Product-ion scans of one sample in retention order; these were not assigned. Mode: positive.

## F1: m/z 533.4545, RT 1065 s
strong (>30%): 533.454
medium (5-30%): 426.084
weak (<5%): 93.966 109.881 404.154 109.123

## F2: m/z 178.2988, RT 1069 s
strong (>30%): 134.096 149.120
medium (5-30%): 121.089 81.899 119.968 115.920

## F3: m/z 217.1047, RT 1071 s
strong (>30%): 217.105
medium (5-30%): 148.082 198.992

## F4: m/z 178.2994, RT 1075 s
strong (>30%): 134.096 149.120
medium (5-30%): 121.089 136.840 109.890

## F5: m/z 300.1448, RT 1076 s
strong (>30%): 300.145
medium (5-30%): 106.065 148.081 148.076 148.088 148.093 148.070 148.064 148.099 148.059
weak (<5%): 148.115 185.043 93.057 182.794 191.039 219.077 130.966 146.914

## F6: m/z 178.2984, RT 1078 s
strong (>30%): 134.096 149.120
medium (5-30%): 163.135 121.089 135.104 108.977 64.970 53.015 106.076 131.939 141.184 165.936 90.880

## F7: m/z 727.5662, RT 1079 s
strong (>30%): 686.442 197.082 727.570
medium (5-30%): 485.072 683.431 92.125 121.835 244.159 424.284 569.323 180.199 87.862 182.060

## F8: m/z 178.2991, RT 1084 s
strong (>30%): 134.096 149.120
medium (5-30%): 163.136 121.089 135.104 118.846 151.955 143.012 87.119 141.936 118.028 131.175

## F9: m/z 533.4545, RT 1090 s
strong (>30%): 533.455
medium (5-30%): 310.787 253.284 267.164 296.164 119.040

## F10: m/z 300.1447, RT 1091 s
strong (>30%): 300.145
medium (5-30%): 106.065
weak (<5%): 93.057 114.990 115.865 215.797 133.828 139.071 109.936 122.889 87.907 108.095 220.128 186.062

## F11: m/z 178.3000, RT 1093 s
strong (>30%): 134.096 149.120
medium (5-30%): 121.088 163.135 62.920 71.929 77.916 92.894

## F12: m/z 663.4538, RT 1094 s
strong (>30%): 495.266 327.078 607.392 663.454 551.329
medium (5-30%): 439.204 383.141 251.047 609.714 362.217 478.317 213.990
weak (<5%): 164.948 222.794 85.906

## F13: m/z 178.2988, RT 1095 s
strong (>30%): 134.096 149.120
medium (5-30%): 53.044 152.881

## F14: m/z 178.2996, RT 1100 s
strong (>30%): 134.096 163.136 149.120
medium (5-30%): 121.089 106.019 72.101 80.898 148.933 136.141

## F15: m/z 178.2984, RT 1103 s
strong (>30%): 134.096 149.120
medium (5-30%): 121.089 108.982 110.051 94.956 170.102 176.200

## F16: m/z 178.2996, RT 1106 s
strong (>30%): 134.096 149.120
medium (5-30%): 121.089 64.059 169.886 107.055 66.938 90.956

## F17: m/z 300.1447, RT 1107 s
strong (>30%): 300.145
medium (5-30%): 106.065 237.184
weak (<5%): 64.918 128.996 278.819 175.883 124.972 75.953

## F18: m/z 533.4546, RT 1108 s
strong (>30%): 533.455
medium (5-30%): 82.070 340.302 90.102 271.813 289.286 153.889 99.877 100.951 137.027

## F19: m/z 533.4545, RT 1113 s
strong (>30%): 533.455
medium (5-30%): 490.852 353.078 356.978 423.210 154.078 268.101 91.011

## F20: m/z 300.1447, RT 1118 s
strong (>30%): 300.145
medium (5-30%): 106.065 93.057
weak (<5%): 180.974 114.946 138.827 192.923 63.909 176.797 59.953

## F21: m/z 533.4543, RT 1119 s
strong (>30%): 533.454
medium (5-30%): 118.846 115.138

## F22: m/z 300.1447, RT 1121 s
strong (>30%): 300.145
medium (5-30%): 106.065 148.083 148.076 148.095 148.089 148.071 93.057 148.064 148.111 75.903 148.100 152.049 265.088 140.086
weak (<5%): 148.054

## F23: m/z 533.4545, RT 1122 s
strong (>30%): 533.455
medium (5-30%): 473.364 165.874 462.103 415.956 353.067 79.055 199.164 107.988 309.310 449.158 269.132 184.914
weak (<5%): 123.130

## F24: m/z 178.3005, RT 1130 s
strong (>30%): 134.096 149.120
medium (5-30%): 163.136 73.902 110.146 54.015 141.912 163.159

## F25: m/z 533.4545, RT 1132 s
strong (>30%): 533.455
medium (5-30%): 128.139 115.113 412.676 288.858 76.003 221.084 176.880 80.082

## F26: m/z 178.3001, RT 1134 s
strong (>30%): 134.096 113.862 169.962 101.917

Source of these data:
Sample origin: Escherichia coli
Acquired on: Orbitrap Fusion Lumos
Preparation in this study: Culture extracted with methanol-water (4:1); reverse phase C18 LC-MS/MS, positive electrospray, Orbitrap Fusion Lumos.
Treatment: untreated
Bile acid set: conjugated (TG)
Method: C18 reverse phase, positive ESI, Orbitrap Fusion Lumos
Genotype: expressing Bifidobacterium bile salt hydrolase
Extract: methanol-water (4:1)
Strain: BL21(DE3)
Material: bacterial culture
Study: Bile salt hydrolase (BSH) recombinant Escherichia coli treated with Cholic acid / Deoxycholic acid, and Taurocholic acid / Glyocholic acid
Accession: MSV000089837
